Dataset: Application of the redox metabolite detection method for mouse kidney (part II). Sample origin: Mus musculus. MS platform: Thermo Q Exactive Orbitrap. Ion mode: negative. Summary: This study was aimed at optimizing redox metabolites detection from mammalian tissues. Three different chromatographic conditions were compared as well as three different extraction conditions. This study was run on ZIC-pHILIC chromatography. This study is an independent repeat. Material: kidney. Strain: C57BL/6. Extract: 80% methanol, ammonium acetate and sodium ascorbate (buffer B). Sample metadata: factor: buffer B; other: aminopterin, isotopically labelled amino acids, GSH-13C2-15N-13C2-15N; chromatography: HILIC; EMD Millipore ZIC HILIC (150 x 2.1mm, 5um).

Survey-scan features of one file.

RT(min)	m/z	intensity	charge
1.75	91.022	7.9e5	-
1.75	806.501	7.6e5	1
1.75	909.554	7.1e5	1
1.75	881.523	6.5e5	1
1.75	745.506	5.4e5	-
1.75	390.745	4.9e5	2
1.77	459.294	1.7e6	1
1.78	885.555	3.4e6	1
1.78	782.502	1.3e6	1
1.78	746.515	6.2e5	-
1.78	416.761	5.7e5	2
1.78	883.538	5.2e5	1
1.78	808.517	4.4e5	1
1.80	339.200	1.1e6	1
1.80	421.227	5.5e5	1
1.82	534.489	4.4e5	1
1.83	325.184	1.9e6	1
1.83	311.169	1.8e6	1
1.83	91.022	8.9e5	-
1.83	762.513	7.8e5	1
1.85	298.943	2.5e6	-
1.85	766.544	1.0e6	-
1.85	309.280	7.4e5	-
1.85	788.525	4.7e5	1
1.87	297.153	7.0e5	-
1.87	307.264	5.2e5	1
1.87	327.233	8.9e6	1
1.87	866.560	3.3e6	1
1.87	842.561	1.5e6	1
1.87	305.248	1.2e6	1
1.87	738.511	8.8e5	-
1.87	301.217	8.6e5	1
1.87	265.148	8.4e5	1
1.87	764.528	8.3e5	1
1.87	269.248	7.1e5	1
1.89	281.248	2.5e7	1
1.89	283.264	1.1e7	1
1.89	303.233	7.8e6	1
1.89	329.249	1.2e6	-
1.89	267.233	4.4e5	-
1.90	255.233	4.5e7	1
1.90	279.233	1.9e7	1
1.90	253.217	5.4e6	1
1.90	852.582	2.5e6	1
1.90	818.559	1.7e6	1
1.90	277.217	1.6e6	1
1.90	820.574	1.2e6	1
1.90	794.560	1.0e6	1
1.90	844.575	7.7e5	1
1.90	870.592	5.7e5	1
1.90	767.547	5.7e5	-
1.90	375.249	5.5e5	-
1.90	722.516	4.5e5	1
1.92	846.592	5.7e5	1
1.94	237.186	8.7e5	1
1.95	227.202	2.7e6	1
1.95	241.217	1.1e6	-
1.97	374.245	2.3e6	-
1.97	763.566	1.5e6	-
1.97	199.170	1.3e6	1
1.97	76.970	6.1e5	-
1.97	619.291	5.0e5	-
1.97	761.550	4.7e5	1
2.01	599.321	1.2e6	1
2.02	524.278	1.1e6	1
2.02	764.569	6.7e5	-
2.04	500.278	4.9e5	-
2.04	185.155	5.1e5	1
2.07	480.310	5.6e5	1
2.09	157.123	3.6e6	1
2.09	201.023	1.8e6	1
2.09	582.343	1.0e6	1
2.12	584.358	3.4e6	1
2.12	230.997	1.8e6	1
2.12	321.044	5.7e5	1
2.14	171.139	7.2e6	1
2.14	580.326	1.7e6	1
2.14	409.236	1.4e6	1
2.14	452.278	8.3e5	1
2.14	165.041	6.2e5	-
2.17	556.327	9.7e6	1
2.19	143.108	3.2e6	1
2.19	200.129	4.9e5	-
2.24	94.981	8.2e6	-
2.26	129.092	9.6e5	-
2.29	95.980	5.0e5	-
2.34	94.981	8.1e6	-
2.34	215.020	2.3e6	1
2.34	228.015	8.1e5	1
2.34	153.019	6.2e5	-
2.39	115.076	9.6e5	-
2.39	207.012	7.1e5	1
2.39	216.051	5.9e5	1
2.44	172.098	4.2e6	1
2.45	428.112	8.9e5	1
2.46	414.096	6.2e6	1
2.46	309.101	3.8e6	1
2.46	254.698	2.2e6	3
2.46	201.040	1.3e6	1
2.46	204.067	1.3e6	1
2.46	240.051	9.2e5	1
2.46	344.036	6.5e5	1
2.46	178.966	6.4e5	-
2.46	170.082	5.4e5	-
2.53	172.991	1.5e6	1
2.58	222.026	9.5e5	-
2.66	94.981	7.4e6	-
2.66	185.009	4.8e6	1
2.68	143.108	1.7e6	-
2.68	101.024	1.3e6	1
2.71	256.046	7.1e5	-
2.78	158.082	7.8e5	1
2.81	91.022	8.8e5	-
2.81	205.035	6.9e5	-
2.83	135.971	5.4e5	-
2.85	188.986	1.1e6	1
2.85	428.112	8.2e5	1
2.90	398.102	4.7e5	1
2.95	178.051	2.1e6	1
3.00	157.014	3.5e7	1
3.05	94.981	8.4e6	-
3.05	121.029	2.0e6	1
3.05	105.019	7.4e5	-
3.05	76.970	6.0e5	-
3.08	100.986	9.6e5	-
3.08	117.056	7.8e5	-
3.10	121.041	1.3e6	-
3.10	174.041	1.3e6	-
3.13	152.983	8.6e5	-
3.15	91.022	8.2e5	-
3.15	129.019	5.7e5	-
3.18	158.010	6.1e5	-
3.18	125.036	4.7e5	-
3.20	215.020	6.1e6	1
3.20	152.983	1.1e6	1
3.20	259.046	4.6e5	1
3.22	121.041	2.1e6	1
3.25	187.025	1.0e7	1
3.25	146.028	8.8e5	-
3.25	111.009	6.9e5	-
3.30	144.067	2.0e6	1
3.37	134.047	5.3e5	-
3.40	183.066	8.0e5	1
3.40	203.020	5.6e5	1
3.40	212.020	5.2e5	-
3.40	188.020	4.6e5	-
3.50	87.045	5.9e5	-
3.52	94.981	8.9e6	-
3.55	161.009	1.0e6	-
3.57	89.024	1.5e6	-
3.57	117.019	1.1e6	-
3.60	135.030	5.4e5	-
3.62	94.981	8.9e6	-
3.62	76.970	7.2e5	-
3.62	185.000	6.3e5	-
3.62	145.051	4.5e5	-
3.65	187.013	1.2e6	1
3.65	185.017	6.6e5	-
3.67	143.108	1.1e6	-
3.67	100.986	1.1e6	-
3.70	185.009	1.2e8	1
3.70	124.988	1.4e6	-
3.70	152.983	1.2e6	-
3.72	75.009	7.1e5	-
3.74	94.981	9.1e6	-
3.77	103.004	1.2e6	-
3.77	212.002	5.5e5	-
3.77	127.004	4.9e5	-
3.79	75.009	5.4e6	-
3.79	95.980	5.1e5	-
3.84	103.040	8.1e5	-
3.87	94.981	9.3e6	-
3.89	75.009	2.3e7	-
3.89	132.012	1.0e6	-
3.92	175.025	3.4e6	1
3.92	135.971	7.2e5	-
3.92	87.009	6.6e5	-
3.94	103.004	1.0e7	-
3.94	156.030	6.8e5	-
3.99	111.020	5.4e6	1
3.99	103.040	1.4e6	-
3.99	143.108	1.1e6	-
4.02	132.012	3.3e6	-
4.04	103.004	1.3e7	1
4.07	75.009	2.6e7	1
4.07	89.024	1.4e6	-
4.07	91.022	7.8e5	-
4.07	71.014	4.7e5	-
4.09	189.034	1.5e7	1
4.09	155.046	2.9e6	1
4.09	143.046	4.9e5	-
4.12	134.047	8.1e6	1
4.12	133.014	6.1e5	-
4.12	266.089	5.5e5	1
4.12	456.131	4.7e5	-
4.17	132.013	5.2e6	-
4.21	94.981	9.6e6	-
4.24	117.019	9.0e5	-
4.24	72.993	8.0e5	-
4.24	133.014	7.0e5	-
